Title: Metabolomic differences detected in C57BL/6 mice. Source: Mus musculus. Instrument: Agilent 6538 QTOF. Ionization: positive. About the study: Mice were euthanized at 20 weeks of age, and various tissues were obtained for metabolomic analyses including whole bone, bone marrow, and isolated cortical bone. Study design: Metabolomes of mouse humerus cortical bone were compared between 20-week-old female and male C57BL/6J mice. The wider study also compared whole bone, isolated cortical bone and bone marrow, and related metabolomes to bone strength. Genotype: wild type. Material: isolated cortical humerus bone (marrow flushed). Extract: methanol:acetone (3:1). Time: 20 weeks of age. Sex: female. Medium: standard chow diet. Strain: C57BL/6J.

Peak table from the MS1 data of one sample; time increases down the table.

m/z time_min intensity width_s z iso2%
735.981 4.32 2.6e3 10 - -
878.968 4.32 2.5e3 8 - -
921.929 4.32 2.4e3 10 - -
937.910 4.32 2.4e3 8 - -
413.997 4.32 2.4e3 11 - -
523.923 4.32 2.2e3 15 - -
1054.819 4.32 2.1e3 18 - -
1070.797 4.32 2.0e3 19 - -
848.982 4.32 1.9e3 7 - -
636.909 4.32 1.9e3 8 - -
189.072 4.32 1.8e3 14 - -
1159.827 4.32 1.8e3 20 - -
659.898 4.32 1.7e3 16 - -
1141.852 4.32 1.6e3 7 - -
939.777 4.32 1.5e3 11 - -
700.878 4.34 6.0e3 26 - -
429.041 4.34 5.3e3 27 - -
555.871 4.34 4.4e3 22 - -
627.944 4.34 4.2e3 25 - -
831.899 4.34 4.1e3 23 - -
1010.838 4.34 3.8e3 12 - -
707.995 4.34 3.6e3 11 - -
863.843 4.34 3.4e3 29 - -
978.890 4.34 3.4e3 20 - -
547.938 4.34 3.3e3 8 - -
560.991 4.34 3.3e3 16 - -
654.886 4.34 3.1e3 5 - -
718.845 4.34 2.9e3 25 - -
760.831 4.34 2.7e3 16 - -
833.896 4.34 2.6e3 16 - -
790.919 4.34 2.6e3 7 - -
921.801 4.34 2.5e3 18 - -
443.987 4.34 2.4e3 8 - -
891.849 4.34 2.0e3 18 - -
776.800 4.34 1.9e3 22 - -
759.959 4.34 1.9e3 20 - -
879.830 4.34 1.7e3 15 - -
1115.849 4.34 1.5e3 7 - -
362.685 4.36 1.1e4 10 2 -
569.848 4.36 3.4e3 23 - -
579.888 4.36 2.4e3 16 - -
533.254 4.36 2.3e3 16 - -
576.033 4.36 2.2e3 19 - -
424.851 4.36 2.2e3 22 - -
742.856 4.36 2.1e3 7 - -
726.886 4.36 2.0e3 15 - -
699.884 4.36 1.9e3 11 - -
531.962 4.36 1.8e3 8 - -
981.759 4.36 1.7e3 14 - -
863.413 4.36 1.7e3 8 - -
637.840 4.36 1.7e3 12 - -
723.028 4.36 1.6e3 11 - -
1143.857 4.36 1.6e3 8 - -
949.809 4.36 1.4e3 11 - -
333.957 4.39 4.8e3 10 - -
563.911 4.39 3.5e3 18 - -
710.904 4.39 3.3e3 8 - -
317.978 4.39 3.3e3 26 - -
785.344 4.39 3.0e3 10 - -
615.923 4.39 2.7e3 7 - -
376.930 4.39 2.4e3 26 - -
432.889 4.39 2.2e3 26 - -
605.892 4.39 2.2e3 22 - -
778.885 4.39 2.1e3 8 - -
717.857 4.39 2.0e3 8 - -
1301.747 4.39 1.9e3 10 1 -
694.934 4.39 1.8e3 29 - -
747.946 4.39 1.7e3 8 - -
144.977 4.39 1.6e3 8 - -
836.851 4.39 1.5e3 10 - -
1215.790 4.39 1.4e3 15 - -
623.864 4.39 1.4e3 12 - -
137.110 4.41 1.0e4 46 - -
662.366 4.41 9.5e3 12 2 -
670.356 4.41 9.2e3 12 2 -
670.851 4.41 7.4e3 14 2 -
684.895 4.41 5.1e3 5 - -
107.070 4.41 4.7e3 29 - -
654.379 4.41 3.9e3 12 - -
458.898 4.41 2.6e3 20 - -
305.154 4.41 2.6e3 38 - -
621.867 4.41 2.4e3 23 - -
768.863 4.41 2.3e3 14 - -
631.898 4.41 2.2e3 22 - -
526.880 4.41 1.7e3 12 - -
701.873 4.41 1.7e3 19 - -
883.808 4.41 1.6e3 10 - -
696.429 4.41 1.5e3 7 - -
400.939 4.43 7.8e3 19 - -
416.910 4.43 5.9e3 19 - -
384.967 4.43 4.7e3 20 - -
563.903 4.43 2.7e3 22 - -
378.160 4.43 2.6e3 8 - -
489.290 4.43 2.4e3 19 - -
205.925 4.43 2.1e3 7 - -
237.966 4.43 1.5e3 12 - -
500.874 4.43 1.4e3 10 - -
555.880 4.45 3.1e3 5 - -
151.126 4.45 2.8e3 65 - -
487.269 4.45 2.4e3 14 - -
689.855 4.45 2.0e3 14 - -
149.110 4.45 1.8e3 16 - -
542.854 4.45 1.8e3 15 - -
678.837 4.45 1.4e3 7 - -
668.367 4.48 4.8e3 11 2 -
269.917 4.48 4.4e3 16 - -
327.877 4.48 4.2e3 14 - -
660.380 4.48 3.9e3 11 - -
468.928 4.48 2.5e3 19 - -
552.883 4.48 2.3e3 11 - -
757.353 4.48 1.9e3 7 - -
620.870 4.48 1.8e3 8 - -
568.861 4.48 1.6e3 8 - -
536.914 4.48 1.5e3 8 - -
626.821 4.48 1.4e3 11 - -
843.801 4.48 1.4e3 11 - -
321.928 4.50 7.9e3 15 - -
337.902 4.50 7.7e3 15 - -
305.957 4.50 4.6e3 15 - -
329.870 4.50 2.9e3 22 - -
798.527 4.50 2.7e3 12 - -
484.899 4.50 2.2e3 20 - -
636.847 4.50 2.1e3 8 - -
594.874 4.50 1.8e3 10 - -
395.865 4.50 1.5e3 12 - -
684.376 4.52 5.7e3 12 2 -
285.894 4.52 3.5e3 8 - -
253.945 4.52 2.9e3 26 - -
676.891 4.52 2.2e3 10 - -
746.947 4.52 2.0e3 15 - -
499.217 4.52 1.8e3 14 - -
547.808 4.52 1.5e3 10 - -
463.851 4.52 1.5e3 10 - -
242.922 4.54 5.0e3 14 - -
135.102 4.54 3.2e3 61 - -
753.558 4.54 3.0e3 8 - -
343.848 4.54 2.7e3 10 - -
473.874 4.54 2.4e3 8 - -
405.892 4.54 2.0e3 11 - -
778.565 4.54 1.9e3 7 - -
531.833 4.54 1.7e3 11 - -
174.934 4.54 1.4e3 12 - -
746.501 4.57 6.4e3 7 - -
264.839 4.57 5.1e3 12 - -
831.508 4.57 4.6e3 5 - -
248.866 4.57 3.9e3 15 - -
353.877 4.57 3.1e3 15 - -
226.948 4.57 2.9e3 7 - -
232.891 4.57 2.7e3 12 - -
124.920 4.57 2.5e3 20 - -
541.866 4.57 1.8e3 11 - -
116.887 4.57 1.7e3 18 - -
489.852 4.57 1.6e3 10 - -
907.442 4.57 1.5e3 5 - -
692.369 4.59 1.0e4 11 2 -
258.896 4.59 5.6e3 14 - -
788.505 4.59 4.9e3 12 - -
169.168 4.59 3.6e3 56 - -
285.888 4.59 3.5e3 11 - -
111.088 4.59 3.1e3 22 - -
190.908 4.59 2.8e3 11 - -
685.377 4.59 2.5e3 10 - -
465.215 4.59 2.0e3 8 - -
276.869 4.59 1.7e3 11 - -
468.800 4.59 1.6e3 10 - -
676.393 4.59 1.6e3 10 - -
579.888 4.59 1.4e3 8 - -
167.152 4.61 1.1e4 33 - -
274.870 4.61 4.8e3 19 - -
407.014 4.61 3.2e3 22 - -
305.148 4.61 2.4e3 12 - -
356.979 4.61 1.7e3 8 - -
335.949 4.61 1.4e3 8 - -
290.843 4.61 1.4e3 15 - -
478.830 4.61 1.4e3 8 - -
134.093 4.63 8.1e3 44 - -
343.983 4.63 6.1e3 11 - -
328.009 4.63 5.3e3 19 - -
354.977 4.63 5.1e3 26 - -
359.955 4.63 3.2e3 16 - -
422.989 4.63 3.0e3 19 - -
275.973 4.63 2.4e3 15 - -
829.373 4.63 2.2e3 7 - -
370.951 4.63 2.2e3 16 - -
768.959 4.63 2.1e3 8 - -
116.069 4.63 2.1e3 8 - -
281.005 4.66 4.7e3 10 - -
690.376 4.66 4.7e3 8 2 -
265.031 4.66 4.4e3 10 - -
740.507 4.66 3.4e3 12 - -
189.072 4.66 3.4e3 10 - -
525.229 4.66 2.5e3 26 - -
323.033 4.66 2.1e3 20 - -
503.243 4.66 2.1e3 7 - -
146.056 4.68 6.3e3 11 - -
477.233 4.68 4.5e3 7 - -
429.048 4.68 2.9e3 7 - -
527.248 4.68 1.7e3 12 - -
782.500 4.68 1.6e3 8 - -
461.255 4.70 5.6e3 10 - -
149.055 4.70 4.0e3 8 - -
159.086 4.70 4.0e3 5 - -
799.529 4.70 3.0e3 12 - -
447.276 4.70 2.5e3 10 - -
195.992 4.70 1.4e3 7 - -
147.041 4.73 1.0e4 8 - -
796.513 4.73 4.4e3 7 1 -
241.152 4.73 3.6e3 11 - -
799.539 4.73 3.4e3 12 1 -
243.991 4.73 3.2e3 8 - -
261.083 4.73 3.1e3 7 - -
239.099 4.73 2.9e3 19 - -
208.986 4.73 2.4e3 19 - -
837.505 4.73 2.2e3 7 - -
168.151 4.73 1.5e3 12 - -
772.512 4.75 8.1e3 12 1 -
778.565 4.75 6.3e3 11 1 -
809.463 4.75 2.6e3 12 - -
183.081 4.75 2.3e3 5 - -
838.522 4.75 2.2e3 11 - -
453.157 4.75 2.0e3 8 - -
315.014 4.75 1.9e3 11 - -
305.154 4.75 1.8e3 15 - -
850.465 4.75 1.7e3 10 - -
161.132 4.75 1.7e3 8 - -
283.060 4.75 1.6e3 12 - -
321.123 4.75 1.6e3 10 - -
313.996 4.75 1.5e3 11 - -
245.127 4.75 1.4e3 8 - -
178.020 4.77 6.8e3 11 - -
812.503 4.77 6.6e3 15 1 -
747.499 4.77 5.9e3 10 - -
852.477 4.77 5.4e3 10 1 -
706.395 4.77 5.3e3 12 2 -
868.453 4.77 4.5e3 7 1 -
784.457 4.77 3.7e3 5 1 -
299.037 4.77 2.8e3 12 - -
936.441 4.77 1.6e3 10 - -
714.376 4.79 8.4e3 12 2 -
828.482 4.79 5.9e3 10 1 -
789.511 4.79 5.5e3 7 - -
810.492 4.79 3.4e3 11 1 -
826.461 4.79 3.0e3 10 - -
920.467 4.79 1.9e3 5 - -
912.440 4.79 1.5e3 8 - -
951.471 4.79 1.4e3 7 - -
794.551 4.82 1.0e4 14 1 -
802.472 4.82 8.4e3 10 1 -
281.005 4.82 5.2e3 7 - -
509.080 4.82 5.1e3 5 - -
471.122 4.82 5.1e3 7 - -
796.572 4.82 4.7e3 10 1 -
413.070 4.82 4.0e3 5 - -
141.134 4.82 3.2e3 33 - -
185.162 4.82 1.9e3 8 - -
277.100 4.82 1.4e3 22 - -
163.112 4.84 1.1e4 12 - -
139.121 4.84 9.5e3 11 - -
265.031 4.84 5.0e3 8 - -
804.483 4.84 4.6e3 12 - -
143.070 4.84 4.0e3 10 - -
780.575 4.84 3.4e3 15 1 -
249.058 4.84 3.1e3 11 - -
712.899 4.84 2.6e3 5 - -
728.547 4.86 9.6e3 14 1 -
700.519 4.86 8.2e3 11 1 -
754.561 4.86 7.1e3 15 1 -
420.262 4.86 6.3e3 5 - -
899.612 4.86 5.1e3 11 1 -
923.611 4.86 4.7e3 12 1 -
727.542 4.86 4.5e3 12 - -
418.993 4.86 4.3e3 11 - -
363.036 4.86 4.1e3 4 - -
895.581 4.86 3.7e3 10 1 -
722.504 4.86 3.2e3 10 1 -
881.600 4.86 2.8e3 14 - -
921.592 4.86 2.1e3 14 - -
945.591 4.86 2.0e3 12 - -
265.943 4.86 1.9e3 8 - -
789.433 4.88 1.0e4 8 - -
414.698 4.88 9.5e3 7 2 -
406.214 4.88 8.9e3 8 2 -
194.010 4.88 6.8e3 12 - -
742.525 4.88 6.1e3 11 1 -
403.017 4.88 5.0e3 11 - -
353.223 4.88 4.9e3 7 - -
193.014 4.88 4.6e3 12 - -
317.023 4.88 4.2e3 14 - -
833.605 4.88 3.8e3 10 - -
377.011 4.88 3.8e3 7 - -
897.594 4.88 3.4e3 10 - -
855.587 4.88 3.3e3 12 1 -
883.617 4.88 2.8e3 11 1 -
512.105 4.88 2.4e3 10 - -
490.121 4.88 2.2e3 10 - -
859.619 4.88 2.0e3 10 - -
854.207 4.88 1.7e3 5 - -
879.586 4.88 1.7e3 19 1 -
885.627 4.88 1.6e3 7 - -
1024.618 4.88 1.5e3 8 - -
418.083 4.88 1.5e3 8 - -
184.089 4.91 1.0e4 11 - -
144.079 4.91 9.3e3 11 - -
189.072 4.91 9.3e3 10 - -
438.173 4.91 9.1e3 11 - -
460.158 4.91 7.3e3 10 - -
159.086 4.91 6.8e3 10 - -
482.139 4.91 5.6e3 7 - -
454.150 4.91 5.5e3 8 - -
738.493 4.91 4.2e3 11 - -
875.612 4.91 4.2e3 7 1 -
248.142 4.91 3.4e3 15 - -
448.092 4.91 3.3e3 10 - -
877.625 4.91 2.4e3 10 - -
857.600 4.91 2.3e3 11 1 -
470.073 4.91 2.2e3 11 - -
871.579 4.91 2.1e3 8 - -
643.173 4.91 1.9e3 7 - -
847.579 4.91 1.9e3 5 - -
700.307 4.91 1.5e3 7 - -
861.639 4.91 1.3e3 7 - -
716.515 4.93 8.7e3 8 1 -
793.552 4.93 8.3e3 20 - -
704.547 4.93 8.0e3 14 1 -
210.048 4.93 7.1e3 12 - -
730.566 4.93 6.6e3 15 1 -
205.093 4.93 5.8e3 12 - -
339.009 4.93 5.2e3 37 - -
532.138 4.93 4.1e3 8 - -
416.193 4.93 3.8e3 7 - -
736.387 4.93 3.6e3 16 2 -
381.039 4.93 3.4e3 10 - -
379.087 4.93 3.1e3 10 - -
117.056 4.93 3.1e3 14 - -
732.579 4.93 3.0e3 15 - -
489.113 4.93 2.7e3 16 - -
474.146 4.93 2.4e3 7 - -
632.231 4.93 2.2e3 8 - -
325.080 4.93 1.6e3 5 - -
917.563 4.93 1.4e3 8 - -
728.406 4.95 3.7e3 10 - -
676.520 4.95 3.4e3 11 1 -
736.396 4.95 3.3e3 14 - -
222.128 4.95 3.0e3 8 - -
387.044 4.95 2.9e3 11 - -
692.516 4.95 2.4e3 10 - -
496.130 4.95 2.0e3 8 - -
365.060 4.95 2.0e3 8 - -
249.970 4.95 1.7e3 12 - -
604.207 4.95 1.7e3 7 - -
301.049 4.98 4.9e3 14 - -
251.132 4.98 4.5e3 12 - -
286.123 4.98 4.0e3 11 - -
432.122 4.98 3.9e3 11 - -
473.140 4.98 3.8e3 20 - -
451.160 4.98 3.7e3 19 - -
605.216 4.98 3.1e3 8 - -
106.062 4.98 2.7e3 15 - -
410.135 4.98 2.1e3 10 - -
190.102 5.00 1.1e4 12 - -
152.021 5.00 9.8e3 11 - -
453.157 5.00 4.1e3 14 - -
376.187 5.00 3.2e3 12 - -
397.139 5.00 3.1e3 12 - -
568.239 5.00 1.7e3 7 - -
149.055 5.02 8.9e3 11 - -
387.277 5.02 8.8e3 8 - -
113.105 5.02 4.4e3 19 - -
242.153 5.02 3.7e3 14 - -
240.241 5.02 3.3e3 20 - -
378.207 5.02 3.3e3 12 - -
247.135 5.02 2.6e3 11 - -
226.043 5.04 9.6e3 8 - -
242.012 5.04 7.4e3 12 - -
109.063 5.04 4.8e3 10 - -
217.103 5.04 3.0e3 16 - -
135.025 5.04 2.9e3 7 - -
250.157 5.04 1.8e3 8 - -
816.543 5.04 1.7e3 16 - -
144.099 5.07 1.0e4 7 - -
143.078 5.07 6.9e3 12 - -
291.151 5.07 6.7e3 10 - -
383.031 5.07 5.9e3 15 - -
129.098 5.07 3.6e3 11 - -
587.306 5.07 3.4e3 10 - -
690.412 5.07 3.1e3 7 - -
277.135 5.07 2.9e3 10 - -
603.284 5.07 2.8e3 12 - -
225.087 5.07 2.8e3 16 - -
413.197 5.07 2.7e3 10 - -
215.134 5.07 2.1e3 30 - -
218.108 5.07 2.1e3 10 - -
224.107 5.07 1.9e3 14 - -
480.277 5.07 1.8e3 10 - -
187.102 5.07 1.8e3 10 - -
854.486 5.07 1.4e3 12 - -
267.141 5.09 6.8e3 5 - -
585.369 5.09 5.7e3 15 1 -
356.223 5.09 5.7e3 10 - -
236.161 5.09 5.0e3 15 - -
